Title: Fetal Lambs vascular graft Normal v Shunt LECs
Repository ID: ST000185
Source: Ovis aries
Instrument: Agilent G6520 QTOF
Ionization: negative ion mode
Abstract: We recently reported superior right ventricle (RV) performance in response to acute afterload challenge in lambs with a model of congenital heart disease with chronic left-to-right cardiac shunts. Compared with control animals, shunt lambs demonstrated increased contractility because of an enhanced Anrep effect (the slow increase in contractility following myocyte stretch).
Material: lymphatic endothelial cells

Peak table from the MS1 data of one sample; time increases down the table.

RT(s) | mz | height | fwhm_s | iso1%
1753 | 222.026 | 1.0e3 | 23 | -
1753 | 250.020 | 9.6e2 | 12 | -
1753 | 170.832 | 8.6e2 | 49 | -
1753 | 165.009 | 8.1e2 | 16 | -
1754 | 438.856 | 1.4e3 | 33 | -
1754 | 196.882 | 1.1e3 | 13 | -
1754 | 269.242 | 8.4e2 | 10 | -
1755 | 203.012 | 1.1e3 | 14 | -
1755 | 171.102 | 9.5e2 | 5 | -
1755 | 210.926 | 8.6e2 | 21 | -
1755 | 482.940 | 8.4e2 | 55 | -
1755 | 882.991 | 8.3e2 | 8 | -
1755 | 351.229 | 8.2e2 | 28 | -
1756 | 323.006 | 8.9e2 | 9 | -
1756 | 297.242 | 8.1e2 | 10 | -
1757 | 342.961 | 1.1e3 | 32 | -
1757 | 460.905 | 8.2e2 | 43 | -
1758 | 605.996 | 1.5e3 | 44 | -
1758 | 414.858 | 1.4e3 | 20 | -
1758 | 252.904 | 1.1e3 | 68 | -
1758 | 181.001 | 8.3e2 | 11 | -
1759 | 305.218 | 1.4e3 | 71 | -
1759 | 406.868 | 8.9e2 | 33 | -
1760 | 272.883 | 9.6e2 | 41 | -
1760 | 285.039 | 8.8e2 | 7 | -
1760 | 241.214 | 8.6e2 | 10 | -
1760 | 462.895 | 8.3e2 | 12 | -
1761 | 291.199 | 1.3e3 | 17 | -
1761 | 436.863 | 1.3e3 | 29 | -
1761 | 361.009 | 9.0e2 | 34 | -
1761 | 416.874 | 8.7e2 | 14 | -
1762 | 235.180 | 1.4e3 | 48 | -
1762 | 280.235 | 1.4e3 | 62 | -
1762 | 223.026 | 9.7e2 | 14 | -
1762 | 182.963 | 8.8e2 | 9 | -
1763 | 267.147 | 8.6e2 | 62 | -
1764 | 438.859 | 1.4e3 | 35 | 34
1765 | 456.833 | 1.5e3 | 87 | -
1765 | 312.171 | 1.2e3 | 68 | -
1765 | 432.900 | 1.1e3 | 32 | -
1765 | 156.947 | 9.7e2 | 30 | -
1765 | 330.981 | 9.4e2 | 19 | -
1765 | 161.005 | 8.8e2 | 8 | -
1765 | 249.154 | 8.1e2 | 6 | -
1766 | 445.189 | 1.1e3 | 7 | -
1766 | 434.879 | 1.1e3 | 21 | -
1766 | 269.246 | 1.0e3 | 23 | -
1766 | 337.899 | 9.7e2 | 33 | -
1767 | 218.923 | 1.0e3 | 18 | -
1768 | 807.991 | 1.1e3 | 13 | -
1770 | 339.200 | 1.2e3 | 140 | -
1770 | 249.149 | 8.1e2 | 16 | -
1771 | 968.999 | 1.2e3 | 26 | -
1771 | 253.024 | 1.1e3 | 6 | -
1771 | 285.043 | 1.1e3 | 7 | -
1771 | 323.010 | 8.7e2 | 7 | -
1772 | 222.029 | 1.0e3 | 16 | -
1772 | 171.102 | 8.6e2 | 27 | -
1772 | 250.021 | 8.5e2 | 13 | -
1773 | 984.993 | 1.1e3 | 34 | -
1773 | 1161.971 | 9.5e2 | 254 | -
1773 | 440.858 | 9.4e2 | 14 | -
1773 | 370.876 | 9.3e2 | 7 | -
1774 | 174.956 | 1.5e3 | 24 | -
1774 | 398.863 | 1.3e3 | 17 | -
1774 | 218.926 | 9.3e2 | 8 | -
1774 | 288.909 | 8.5e2 | 47 | -
1774 | 448.885 | 8.2e2 | 31 | -
1775 | 192.884 | 1.4e3 | 29 | -
1775 | 285.099 | 1.3e3 | 24 | -
1775 | 402.976 | 1.2e3 | 79 | -
1775 | 436.871 | 1.1e3 | 9 | -
1776 | 475.847 | 1.4e3 | 13 | -
1776 | 196.882 | 1.2e3 | 5 | -
1776 | 358.874 | 8.4e2 | 17 | -
1777 | 370.868 | 1.1e3 | 12 | -
1778 | 291.199 | 1.5e3 | 79 | -
1778 | 253.026 | 8.7e2 | 13 | -
1779 | 218.923 | 1.2e3 | 21 | -
1779 | 277.200 | 8.5e2 | 7 | -
1779 | 161.002 | 8.5e2 | 43 | -
1780 | 266.151 | 1.6e3 | 92 | -
1780 | 247.051 | 1.3e3 | 11 | -
1780 | 210.933 | 8.7e2 | 16 | -
1781 | 241.971 | 9.1e2 | 19 | -
1782 | 194.935 | 1.6e3 | 16 | -
1783 | 395.870 | 1.1e3 | 24 | -
1783 | 855.984 | 8.0e2 | 10 | -
1784 | 337.895 | 1.1e3 | 18 | -
1784 | 434.966 | 8.1e2 | 35 | -
1786 | 230.986 | 9.4e2 | 22 | -
1786 | 402.979 | 9.0e2 | 11 | -
1786 | 350.849 | 8.7e2 | 16 | -
1786 | 544.970 | 8.5e2 | 15 | -
1787 | 807.990 | 1.1e3 | 143 | -
1787 | 174.958 | 1.1e3 | 23 | -
1787 | 440.855 | 1.0e3 | 23 | -
1787 | 361.012 | 9.7e2 | 13 | -
1787 | 1008.035 | 9.2e2 | 7 | -
1787 | 209.001 | 8.6e2 | 9 | -
1788 | 398.861 | 1.3e3 | 29 | -
1788 | 201.112 | 1.2e3 | 132 | -
1788 | 494.943 | 8.5e2 | 18 | -
1789 | 319.233 | 1.0e3 | 9 | -
1789 | 297.153 | 9.6e2 | 19 | -
1789 | 267.150 | 8.3e2 | 7 | -
1789 | 253.022 | 8.1e2 | 13 | -
1790 | 406.862 | 1.0e3 | 10 | -
1790 | 256.897 | 1.0e3 | 51 | -
1790 | 323.010 | 8.0e2 | 17 | -
1791 | 247.054 | 1.1e3 | 19 | -
1791 | 241.971 | 8.4e2 | 20 | -
1791 | 354.847 | 8.1e2 | 13 | -
1791 | 482.939 | 8.1e2 | 10 | -
1792 | 304.986 | 1.6e3 | 16 | -
1792 | 470.884 | 8.2e2 | 13 | -
1793 | 293.183 | 1.5e3 | 61 | -
1793 | 208.067 | 1.4e3 | 5 | -
1793 | 222.026 | 1.1e3 | 10 | -
1793 | 138.020 | 8.2e2 | 37 | -
1793 | 186.969 | 8.2e2 | 10 | -
1794 | 295.226 | 9.3e2 | 8 | -
1794 | 337.902 | 9.2e2 | 12 | -
1794 | 277.200 | 9.2e2 | 14 | -
1794 | 855.977 | 8.3e2 | 21 | -
1795 | 177.040 | 1.3e3 | 33 | -
1795 | 342.959 | 1.1e3 | 16 | -
1796 | 439.116 | 1.1e3 | 10 | -
1797 | 438.854 | 1.4e3 | 9 | -
1797 | 339.205 | 1.1e3 | 10 | -
1797 | 243.970 | 8.2e2 | 8 | -
1797 | 176.927 | 8.1e2 | 32 | -
1798 | 330.981 | 1.2e3 | 40 | -
1798 | 445.188 | 1.1e3 | 8 | -
1798 | 170.831 | 8.5e2 | 11 | -
1799 | 194.934 | 1.5e3 | 20 | -
1799 | 210.930 | 1.0e3 | 13 | -
1800 | 129.092 | 1.2e3 | 78 | -
1800 | 430.971 | 8.2e2 | 18 | -
1801 | 286.913 | 1.5e3 | 33 | -
1801 | 156.949 | 9.0e2 | 27 | -
1802 | 216.924 | 1.5e3 | 66 | -
1802 | 361.006 | 8.8e2 | 16 | -
1802 | 484.938 | 8.2e2 | 21 | -
1803 | 605.998 | 1.5e3 | 142 | -
1803 | 252.901 | 1.2e3 | 38 | -
1804 | 414.851 | 1.3e3 | 9 | -
1804 | 208.068 | 1.3e3 | 11 | -
1804 | 297.153 | 1.0e3 | 24 | -
1804 | 272.881 | 8.7e2 | 12 | -
1805 | 997.014 | 1.5e3 | 130 | -
1805 | 243.968 | 1.3e3 | 98 | -
1805 | 186.971 | 1.1e3 | 16 | -
1805 | 494.942 | 8.7e2 | 14 | -
1806 | 208.934 | 1.5e3 | 68 | -
1806 | 280.985 | 1.4e3 | 6 | -
1806 | 319.230 | 1.3e3 | 77 | -
1806 | 691.977 | 1.0e3 | 92 | -
1806 | 406.865 | 9.6e2 | 19 | -
1806 | 443.261 | 8.3e2 | 7 | -
1808 | 1176.234 | 1.2e3 | 162 | 41
1808 | 174.957 | 1.2e3 | 13 | -
1808 | 440.854 | 1.0e3 | 10 | -
1808 | 253.025 | 1.0e3 | 19 | -
1808 | 310.901 | 1.0e3 | 22 | -
1808 | 241.219 | 9.6e2 | 8 | -
1809 | 235.179 | 1.3e3 | 9 | -
1809 | 445.196 | 1.2e3 | 13 | -
1809 | 196.881 | 1.1e3 | 11 | -
1810 | 284.267 | 1.5e3 | 58 | -
1810 | 192.882 | 1.4e3 | 32 | -
1810 | 429.242 | 8.3e2 | 22 | -
1811 | 352.856 | 1.3e3 | 14 | -
1811 | 484.938 | 8.3e2 | 19 | 98
1812 | 439.115 | 1.0e3 | 43 | -
1812 | 249.152 | 9.3e2 | 20 | -
1812 | 203.004 | 8.8e2 | 12 | -
1812 | 269.243 | 8.6e2 | 11 | -
1813 | 881.025 | 1.6e3 | 195 | -
1813 | 187.005 | 8.8e2 | 19 | -
1813 | 312.170 | 8.5e2 | 20 | -
1813 | 448.880 | 8.5e2 | 24 | -
1814 | 323.012 | 1.0e3 | 9 | -
1814 | 158.919 | 8.4e2 | 67 | -
1815 | 412.840 | 1.6e3 | 18 | -
1815 | 241.214 | 1.0e3 | 7 | -
1816 | 250.018 | 8.5e2 | 15 | -
1816 | 480.964 | 8.0e2 | 8 | -
1817 | 534.809 | 1.4e3 | 86 | -
1817 | 475.843 | 1.1e3 | 32 | -
1817 | 380.970 | 1.0e3 | 9 | -
1817 | 220.926 | 8.4e2 | 22 | -
1818 | 196.876 | 1.3e3 | 9 | -
1819 | 352.853 | 1.5e3 | 48 | 34
1819 | 293.181 | 1.5e3 | 14 | -
1819 | 285.094 | 1.2e3 | 7 | -
1819 | 223.024 | 1.0e3 | 10 | -
1820 | 208.069 | 1.5e3 | 13 | -
1820 | 286.916 | 1.2e3 | 5 | -
1820 | 414.847 | 9.7e2 | 8 | -
